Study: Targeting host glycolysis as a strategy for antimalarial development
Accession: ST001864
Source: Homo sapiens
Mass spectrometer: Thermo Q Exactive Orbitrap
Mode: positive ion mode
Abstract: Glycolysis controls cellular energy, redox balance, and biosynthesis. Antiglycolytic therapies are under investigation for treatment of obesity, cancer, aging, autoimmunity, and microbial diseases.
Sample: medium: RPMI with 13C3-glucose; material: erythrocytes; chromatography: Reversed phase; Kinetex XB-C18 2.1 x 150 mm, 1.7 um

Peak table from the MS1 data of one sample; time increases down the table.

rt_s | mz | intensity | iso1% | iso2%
140 | 140.962 | 1.3e5 | - | -
140 | 236.209 | 1.2e5 | - | -
140 | 179.972 | 1.1e5 | - | -
140 | 152.032 | 1.0e5 | - | -
140 | 129.070 | 9.8e4 | - | -
140 | 161.060 | 8.8e4 | - | -
140 | 129.054 | 8.5e4 | - | -
140 | 165.128 | 8.3e4 | - | -
140 | 192.138 | 8.1e4 | - | -
140 | 287.162 | 7.7e4 | - | -
140 | 211.169 | 3.1e5 | - | -
140 | 187.148 | 1.6e5 | - | -
140 | 191.180 | 9.6e4 | - | -
140 | 219.175 | 8.4e4 | - | -
140 | 217.957 | 7.6e4 | - | -
140 | 181.086 | 7.5e4 | - | -
141 | 239.237 | 2.7e5 | - | -
141 | 247.206 | 1.9e5 | - | -
141 | 613.160 | 1.6e5 | - | -
141 | 533.191 | 1.1e5 | - | -
141 | 172.133 | 9.8e4 | - | -
141 | 209.190 | 9.3e4 | - | -
141 | 101.097 | 7.7e4 | - | -
141 | 227.164 | 3.4e5 | - | -
141 | 231.211 | 3.2e5 | - | -
141 | 175.148 | 2.7e5 | - | -
141 | 207.159 | 2.5e5 | - | -
141 | 550.218 | 1.6e5 | - | -
141 | 152.115 | 9.4e4 | - | -
141 | 191.143 | 9.0e4 | - | -
142 | 108.081 | 3.0e5 | - | -
142 | 205.159 | 1.4e5 | - | -
142 | 217.003 | 1.2e5 | - | -
142 | 161.133 | 9.2e4 | - | -
142 | 251.164 | 8.0e4 | - | -
142 | 299.295 | 7.9e4 | - | -
142 | 175.108 | 7.1e4 | - | -
142 | 137.071 | 6.1e4 | - | -
143 | 308.081 | 1.6e5 | - | -
143 | 246.977 | 1.4e5 | - | -
143 | 131.107 | 1.0e5 | - | -
143 | 67.055 | 8.8e4 | - | -
143 | 185.984 | 6.8e4 | - | -
143 | 259.206 | 9.5e4 | - | -
145 | 156.991 | 1.9e5 | - | -
145 | 112.967 | 1.4e5 | - | -
145 | 274.972 | 8.6e4 | - | -
145 | 158.986 | 8.3e4 | - | -
145 | 116.002 | 8.1e4 | - | -
145 | 99.092 | 7.2e4 | - | -
145 | 129.954 | 7.1e4 | - | -
145 | 193.144 | 6.2e4 | - | -
146 | 100.113 | 7.6e4 | - | -
146 | 173.081 | 6.4e4 | - | -
147 | 155.974 | 1.3e5 | - | -
147 | 181.951 | 1.2e5 | - | -
147 | 219.973 | 1.0e5 | - | -
147 | 131.049 | 1.0e5 | - | -
147 | 142.967 | 8.1e4 | - | -
147 | 84.064 | 6.6e4 | - | -
147 | 185.092 | 6.4e4 | - | -
148 | 117.960 | 1.9e5 | - | -
148 | 118.968 | 1.7e5 | - | -
148 | 204.967 | 1.1e5 | - | -
148 | 139.963 | 6.8e4 | - | -
148 | 115.039 | 6.1e4 | - | -
149 | 193.930 | 3.0e5 | - | -
149 | 98.962 | 1.9e5 | - | -
149 | 303.884 | 1.2e5 | - | -
149 | 275.915 | 1.2e5 | - | -
149 | 159.962 | 1.2e5 | - | -
149 | 79.042 | 1.2e5 | - | -
149 | 119.082 | 8.6e4 | - | -
149 | 419.315 | 7.6e4 | - | -
149 | 252.944 | 7.1e4 | - | -
149 | 158.972 | 6.6e4 | - | -
149 | 135.970 | 6.2e4 | - | -
149 | 131.113 | 5.8e4 | - | -
149 | 201.123 | 5.5e4 | - | -
149 | 217.957 | 8.2e4 | - | -
149 | 111.092 | 6.3e4 | - | -
150 | 118.066 | 7.5e4 | - | -
150 | 122.020 | 5.9e4 | - | -
151 | 136.931 | 8.7e4 | - | -
151 | 101.509 | 7.9e4 | - | -
151 | 114.957 | 6.4e4 | - | -
151 | 129.952 | 6.0e4 | - | -
151 | 187.917 | 1.4e5 | - | -
151 | 205.097 | 9.2e4 | - | -
151 | 171.102 | 9.0e4 | - | -
151 | 100.073 | 6.5e4 | - | -
151 | 129.055 | 6.5e4 | - | -
151 | 205.928 | 6.5e4 | - | -
152 | 215.912 | 3.1e5 | - | -
152 | 187.960 | 6.7e4 | - | -
152 | 112.956 | 5.9e4 | - | -
152 | 144.982 | 5.5e4 | - | -
153 | 91.028 | 1.1e5 | - | -
154 | 195.994 | 6.1e4 | - | -
154 | 234.957 | 1.3e5 | - | -
154 | 114.966 | 7.2e4 | - | -
155 | 120.981 | 6.2e4 | - | -
156 | 215.937 | 1.0e5 | - | -
156 | 238.952 | 9.0e4 | - | -
156 | 229.216 | 7.9e4 | - | -
156 | 219.175 | 6.6e4 | - | -
157 | 112.018 | 2.3e5 | - | -
157 | 227.983 | 8.9e4 | - | -
157 | 103.055 | 7.0e4 | - | -
157 | 126.103 | 6.8e4 | - | -
157 | 115.059 | 6.7e4 | - | -
158 | 127.123 | 7.4e4 | - | -
159 | 167.056 | 7.3e4 | - | -
159 | 148.097 | 7.0e4 | - | -
159 | 136.953 | 6.9e4 | - | -
159 | 198.909 | 5.3e4 | - | -
160 | 233.922 | 7.6e4 | - | -
160 | 129.055 | 7.4e4 | - | -
160 | 275.935 | 7.2e4 | - | -
160 | 139.087 | 6.4e4 | - | -
161 | 186.076 | 6.1e4 | - | -
161 | 153.139 | 5.6e4 | - | -
162 | 294.264 | 7.2e4 | - | -
162 | 111.092 | 7.2e4 | - | -
163 | 168.066 | 6.9e4 | - | -
164 | 192.160 | 7.5e4 | - | -
164 | 230.896 | 7.0e4 | - | -
164 | 193.144 | 6.8e4 | - | -
164 | 129.054 | 6.3e4 | - | -
165 | 131.123 | 6.8e4 | - | -
165 | 137.071 | 5.9e4 | - | -
165 | 118.066 | 5.5e4 | - | -
165 | 161.133 | 5.4e4 | - | -
166 | 476.199 | 6.6e4 | - | -
166 | 157.086 | 5.5e4 | - | -
166 | 257.248 | 3.4e5 | - | -
166 | 105.037 | 1.3e5 | - | -
166 | 187.148 | 8.1e4 | - | -
166 | 120.967 | 7.9e4 | - | -
166 | 249.221 | 7.6e4 | - | -
166 | 459.172 | 6.9e4 | - | -
166 | 236.209 | 6.7e4 | - | -
166 | 126.067 | 6.6e4 | - | -
166 | 392.287 | 6.3e4 | - | -
166 | 67.055 | 6.0e4 | - | -
167 | 81.015 | 8.6e4 | - | -
169 | 136.931 | 5.8e4 | - | -
169 | 171.113 | 5.3e4 | - | -
169 | 143.118 | 4.9e4 | - | -
169 | 118.050 | 6.1e4 | - | -
170 | 178.925 | 6.6e4 | - | -
170 | 264.876 | 5.6e4 | - | -
171 | 349.054 | 5.5e4 | - | -
171 | 125.917 | 8.2e4 | - | -
171 | 175.112 | 6.7e4 | - | -
171 | 108.914 | 6.2e4 | - | -
172 | 150.930 | 5.7e4 | - | -
172 | 101.073 | 5.3e4 | - | -
172 | 86.033 | 4.6e4 | - | -
173 | 156.066 | 5.5e4 | - | -
173 | 180.066 | 6.3e4 | - | -
173 | 135.926 | 5.8e4 | - | -
173 | 155.118 | 5.3e4 | - | -
174 | 284.961 | 5.8e4 | - | -
174 | 204.967 | 5.0e4 | - | -
175 | 377.263 | 5.8e4 | - | -
177 | 168.961 | 5.6e4 | - | -
177 | 189.164 | 5.6e4 | - | -
